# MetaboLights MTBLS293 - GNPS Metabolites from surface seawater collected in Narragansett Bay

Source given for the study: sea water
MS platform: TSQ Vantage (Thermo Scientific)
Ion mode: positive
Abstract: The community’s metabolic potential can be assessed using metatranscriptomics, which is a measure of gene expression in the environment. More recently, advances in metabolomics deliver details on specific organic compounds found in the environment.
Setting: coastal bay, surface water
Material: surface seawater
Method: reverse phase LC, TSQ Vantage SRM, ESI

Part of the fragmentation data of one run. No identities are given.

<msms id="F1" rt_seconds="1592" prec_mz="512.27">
<x>297.071 333.030 334.049 429.292 429.886 475.758 494.153 494.993 496.438 503.685</x>
<h>24 47 45 41 34 35 100 40 25 68</h>
</msms>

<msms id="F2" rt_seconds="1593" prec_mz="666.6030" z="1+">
<x>412.959 471.418 498.581 548.004 578.304 599.792 607.357 608.254 636.288 649.201</x>
<h>6 12 7 19 10 9 100 27 7 17</h>
</msms>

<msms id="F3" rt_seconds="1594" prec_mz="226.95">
<x>90.919 144.041 158.911 209.103</x>
<h>11 3 100 4</h>
</msms>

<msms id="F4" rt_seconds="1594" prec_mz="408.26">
<x>147.982 230.092 231.145 281.048 282.184 302.149 326.235 348.355 366.215 390.231</x>
<h>61 100 20 6 10 7 21 9 12 19</h>
</msms>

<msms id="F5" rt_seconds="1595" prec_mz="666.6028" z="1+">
<x>521.814 547.223 582.468 598.026 606.484 607.087 607.601 620.532 623.389 631.456</x>
<h>26 22 16 22 84 83 100 21 17 27</h>
</msms>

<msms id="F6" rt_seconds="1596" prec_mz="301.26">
<x>110.919 157.116 173.096 227.104 232.901 240.991 255.129 259.027 274.161 283.152</x>
<h>13 14 46 17 18 12 100 19 13 59</h>
</msms>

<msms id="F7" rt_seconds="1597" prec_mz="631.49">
<x>319.186 375.332 466.226 498.389 557.507 563.180 571.409 601.479 603.442 613.432</x>
<h>100 51 17 15 18 19 35 22 30 47</h>
</msms>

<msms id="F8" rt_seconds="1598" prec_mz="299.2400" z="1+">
<x>88.046 95.014 97.003 156.905 217.241 243.193 257.904 271.093 281.080 281.914</x>
<h>22 34 32 22 64 30 21 33 100 26</h>
</msms>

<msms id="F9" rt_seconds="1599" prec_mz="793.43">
<x>370.852 511.534 515.231 631.529 657.460 673.453 703.801 733.304 734.223 775.229</x>
<h>5 5 4 5 6 32 6 100 5 10</h>
</msms>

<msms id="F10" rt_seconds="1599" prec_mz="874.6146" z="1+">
<x>447.349 580.835 588.750 637.613 706.411 737.133 757.303 784.447 797.177 856.074</x>
<h>52 40 45 92 100 70 64 51 71 46</h>
</msms>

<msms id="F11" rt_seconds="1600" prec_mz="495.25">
<x>317.226 334.323 383.131 410.835 411.418 435.384 437.172 451.768 453.156 477.129</x>
<h>13 21 100 11 12 25 15 12 88 36</h>
</msms>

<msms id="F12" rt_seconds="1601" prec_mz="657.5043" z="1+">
<x>319.379 375.363 393.160 415.302 516.447 539.213 589.446 599.203 611.506 639.445</x>
<h>69 36 36 38 75 34 29 100 44 64</h>
</msms>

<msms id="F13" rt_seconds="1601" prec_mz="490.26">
<x>159.172 170.143 194.095 212.083 407.387 408.174 459.154 463.381 472.358 473.201</x>
<h>8 17 9 100 8 18 13 7 13 21</h>
</msms>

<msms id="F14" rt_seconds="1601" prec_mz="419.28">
<x>154.990 187.173 293.178 294.220 333.227 360.991 375.299 383.211 401.229 402.244</x>
<h>13 8 100 14 20 11 8 7 51 27</h>
</msms>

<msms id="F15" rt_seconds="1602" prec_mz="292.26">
<x>138.004 208.136 219.065 222.025 224.230 236.145 250.146 263.146 264.191 265.071</x>
<h>6 6 100 18 22 5 4 5 7 4</h>
</msms>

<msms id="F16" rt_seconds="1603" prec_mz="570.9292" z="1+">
<x>187.991 316.921 317.876 318.920 329.320 437.046 439.294 531.477 554.028 554.711</x>
<h>5 39 27 100 4 9 5 7 6 5</h>
</msms>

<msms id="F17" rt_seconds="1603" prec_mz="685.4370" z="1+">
<x>237.151 405.193 475.461 579.649 602.209 616.455 641.153 642.480 666.975 667.550</x>
<h>41 34 49 43 60 56 46 56 99 100</h>
</msms>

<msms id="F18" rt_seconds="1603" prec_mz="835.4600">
<x>435.419 551.291 572.578 581.243 609.476 660.669 763.811 775.318 789.813 817.328</x>
<h>11 6 10 10 100 7 8 43 12 27</h>
</msms>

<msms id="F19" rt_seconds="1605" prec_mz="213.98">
<x>87.866 118.896 153.078 157.969 169.935 171.081 172.100 172.858 195.178 196.225</x>
<h>3 3 11 4 11 100 12 18 10 4</h>
</msms>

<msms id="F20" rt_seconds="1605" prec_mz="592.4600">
<x>334.105 352.285 355.181 510.442 518.725 533.562 547.312 570.887 574.289 575.249</x>
<h>13 43 10 9 20 20 11 14 100 12</h>
</msms>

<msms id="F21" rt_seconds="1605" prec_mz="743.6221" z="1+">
<x>394.382 433.309 565.002 597.980 653.210 692.925 700.385 708.478 725.008 726.158</x>
<h>35 49 44 42 35 45 41 37 75 100</h>
</msms>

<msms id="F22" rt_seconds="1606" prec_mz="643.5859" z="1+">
<x>233.106 289.071 493.520 506.469 508.174 583.349 585.660 597.190 621.471 625.528</x>
<h>51 35 92 91 82 35 40 75 66 100</h>
</msms>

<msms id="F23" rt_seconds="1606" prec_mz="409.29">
<x>215.080 231.267 281.109 297.098 317.131 326.983 353.216 364.413 391.423 392.401</x>
<h>21 36 80 74 16 16 35 26 100 55</h>
</msms>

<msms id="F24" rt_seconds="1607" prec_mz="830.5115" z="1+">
<x>285.049 510.967 603.242 694.419 713.233 748.679 760.665 771.325 778.511 813.879</x>
<h>32 34 40 52 31 35 59 100 23 33</h>
</msms>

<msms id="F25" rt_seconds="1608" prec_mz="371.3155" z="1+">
<x>111.078 128.949 146.956 240.938 259.002 290.355 328.041 329.161 353.330 354.284</x>
<h>15 60 65 46 100 6 6 36 17 10</h>
</msms>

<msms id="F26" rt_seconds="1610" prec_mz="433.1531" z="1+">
<x>365.094 373.452 374.057 387.268 390.358 397.179 410.853 414.335 415.195 416.115</x>
<h>20 14 15 24 14 14 13 92 100 16</h>
</msms>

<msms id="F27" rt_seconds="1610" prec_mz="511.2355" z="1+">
<x>333.182 365.159 391.180 429.127 443.435 453.353 481.998 492.232 492.755 493.327</x>
<h>43 36 31 80 77 37 34 100 25 84</h>
</msms>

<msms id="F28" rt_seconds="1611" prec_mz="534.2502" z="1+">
<x>411.345 431.232 457.072 477.711 489.200 498.823 506.156 516.155 516.732 517.373</x>
<h>93 33 46 55 85 40 61 100 38 45</h>
</msms>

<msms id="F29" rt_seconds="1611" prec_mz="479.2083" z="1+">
<x>300.131 310.984 367.169 396.308 397.210 410.991 419.319 450.352 460.298 461.840</x>
<h>42 88 100 75 70 86 53 52 42 93</h>
</msms>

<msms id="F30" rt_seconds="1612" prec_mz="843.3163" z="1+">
<x>433.091 760.502 815.308</x>
<h>100 4 5</h>
</msms>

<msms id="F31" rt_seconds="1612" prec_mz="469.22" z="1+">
<x>213.083 310.193 318.333 356.111 381.220 386.280 387.301 411.033 450.368 451.180</x>
<h>21 25 29 35 30 20 44 25 100 89</h>
</msms>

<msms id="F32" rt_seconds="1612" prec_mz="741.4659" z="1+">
<x>330.733 341.101 369.307 417.405 503.178 557.028 606.056 673.057 720.423 741.462</x>
<h>52 58 100 50 46 96 48 70 97 82</h>
</msms>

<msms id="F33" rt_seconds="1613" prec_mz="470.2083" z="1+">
<x>313.228 411.127 441.203 451.379 453.393</x>
<h>3 100 3 8 5</h>
</msms>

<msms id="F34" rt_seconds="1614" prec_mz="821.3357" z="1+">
<x>327.064 369.190 411.234 538.399 649.762 684.904 701.402 760.581 761.240 761.803</x>
<h>38 19 100 4 4 7 13 6 35 8</h>
</msms>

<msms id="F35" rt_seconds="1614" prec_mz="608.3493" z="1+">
<x>198.102 526.392 539.913 546.576 547.463 548.387 549.553 565.392 590.410 591.216</x>
<h>100 11 10 8 31 38 13 17 18 18</h>
</msms>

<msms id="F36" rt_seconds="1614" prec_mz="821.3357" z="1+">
<x>327.096 328.067 369.282 370.343 411.204 412.066 701.388 702.597 761.345 762.439</x>
<h>26 17 17 22 100 41 11 28 82 23</h>
</msms>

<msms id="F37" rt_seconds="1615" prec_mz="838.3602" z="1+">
<x>566.281 583.282 611.526 612.754 634.477 701.556 769.737 777.421 778.393 781.487</x>
<h>18 13 20 17 14 22 14 100 83 16</h>
</msms>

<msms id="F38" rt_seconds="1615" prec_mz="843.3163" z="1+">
<x>300.137 433.097 434.228 434.958 476.657 583.317 783.408 797.673 808.174 826.088</x>
<h>7 100 62 5 9 5 8 8 10 24</h>
</msms>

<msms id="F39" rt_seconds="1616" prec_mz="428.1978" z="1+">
<x>290.258 301.925 369.095 411.226 412.122</x>
<h>6 3 5 13 100</h>
</msms>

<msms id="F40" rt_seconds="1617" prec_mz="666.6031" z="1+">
<x>427.061 514.984 547.390 604.380 606.437 607.445 609.690 638.138 648.324 649.712</x>
<h>21 26 19 20 20 100 24 19 21 28</h>
</msms>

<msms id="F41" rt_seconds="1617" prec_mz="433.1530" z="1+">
<x>211.269 266.332 267.084 280.286 352.238 391.926 393.090 415.235 416.258 417.056</x>
<h>21 18 32 20 31 22 22 100 59 23</h>
</msms>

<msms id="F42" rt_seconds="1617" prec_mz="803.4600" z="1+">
<x>327.235 393.345 413.107 575.222 637.626 642.728 666.788 720.413 743.324 747.495</x>
<h>27 100 43 30 24 27 36 28 96 44</h>
</msms>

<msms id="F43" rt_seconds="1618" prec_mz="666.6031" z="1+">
<x>483.311 530.944 547.367 599.169 607.423 608.272 620.687 632.468 649.138 650.413</x>
<h>10 16 13 11 100 40 16 14 15 11</h>
</msms>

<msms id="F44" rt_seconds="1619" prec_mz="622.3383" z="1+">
<x>211.896 382.202 406.336 461.253 486.910 540.551 554.187 561.400 562.301 563.371</x>
<h>24 25 24 41 29 66 42 56 100 81</h>
</msms>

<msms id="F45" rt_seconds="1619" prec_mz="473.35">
<x>134.981 295.194 311.147 390.306 392.356 405.282 413.231 431.236 453.793 455.417</x>
<h>6 35 5 6 5 5 94 100 5 9</h>
</msms>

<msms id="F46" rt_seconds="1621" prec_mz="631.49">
<x>319.149 375.404 429.019 504.982 562.687 563.203 571.347 572.809 612.733 613.391</x>
<h>100 83 12 14 17 11 30 14 17 22</h>
</msms>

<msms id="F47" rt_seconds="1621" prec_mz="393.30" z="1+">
<x>119.052 150.128 226.284 281.202 325.365 333.049 335.375 360.300 375.334 377.336</x>
<h>16 14 43 100 54 30 22 18 100 40</h>
</msms>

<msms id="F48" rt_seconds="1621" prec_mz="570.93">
<x>316.932 442.951 493.083 513.284 552.396 553.287</x>
<h>100 3 4 4 4 12</h>
</msms>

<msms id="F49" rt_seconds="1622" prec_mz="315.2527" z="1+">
<x>185.082 241.014 259.046</x>
<h>18 100 15</h>
</msms>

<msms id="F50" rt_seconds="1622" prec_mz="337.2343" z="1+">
<x>168.925 216.806 226.060 228.104 239.009 266.108 269.309 278.933 281.133 319.185</x>
<h>21 23 20 34 25 21 27 19 43 100</h>
</msms>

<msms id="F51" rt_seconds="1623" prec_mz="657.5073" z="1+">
<x>319.202 371.391 375.234 494.438 506.487 521.145 589.435 597.423 638.933 639.597</x>
<h>100 25 87 23 19 34 31 33 30 38</h>
</msms>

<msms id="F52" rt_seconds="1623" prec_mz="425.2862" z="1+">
<x>281.147 299.244 344.123 357.301 381.933 388.874 397.429 406.174 407.065 425.292</x>
<h>13 8 12 26 7 11 7 9 11 100</h>
</msms>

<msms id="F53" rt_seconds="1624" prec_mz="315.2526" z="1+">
<x>184.978 186.066 241.142 242.073 259.063 259.979</x>
<h>12 14 29 100 5 15</h>
</msms>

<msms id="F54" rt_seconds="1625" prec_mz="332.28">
<x>117.987 167.115 200.123 223.071 250.124 272.212 276.051 291.150 314.184 315.125</x>
<h>5 5 10 6 19 5 4 5 19 100</h>
</msms>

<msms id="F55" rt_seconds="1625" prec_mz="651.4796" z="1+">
<x>337.226 514.399 514.970 571.524 583.137 591.543 620.484 622.529 632.316 633.470</x>
<h>100 13 15 13 12 46 11 11 12 21</h>
</msms>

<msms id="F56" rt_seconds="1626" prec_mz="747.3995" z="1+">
<x>337.291 343.186 377.428 491.127 589.482 618.552 664.453 670.229 687.206 728.494</x>
<h>100 5 6 7 10 5 6 13 18 5</h>
</msms>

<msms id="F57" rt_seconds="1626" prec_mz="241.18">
<x>148.921 166.911 185.003 202.897 223.055</x>
<h>5 5 100 5 8</h>
</msms>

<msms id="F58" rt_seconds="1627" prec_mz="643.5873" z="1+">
<x>221.986 323.401 397.256 446.285 472.141 480.524 507.204 573.226 579.467 625.393</x>
<h>58 87 68 49 55 64 100 55 47 51</h>
</msms>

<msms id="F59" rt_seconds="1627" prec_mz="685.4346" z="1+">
<x>450.934 548.815 549.652 558.652 616.602 625.720 626.298 639.518 653.820 667.147</x>
<h>19 19 23 25 19 28 24 20 22 100</h>
</msms>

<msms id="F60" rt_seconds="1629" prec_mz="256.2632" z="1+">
<x>87.939 102.013 116.000 130.056 158.035 172.200 186.151 200.044 214.192 223.148</x>
<h>99 100 39 15 14 23 21 20 26 11</h>
</msms>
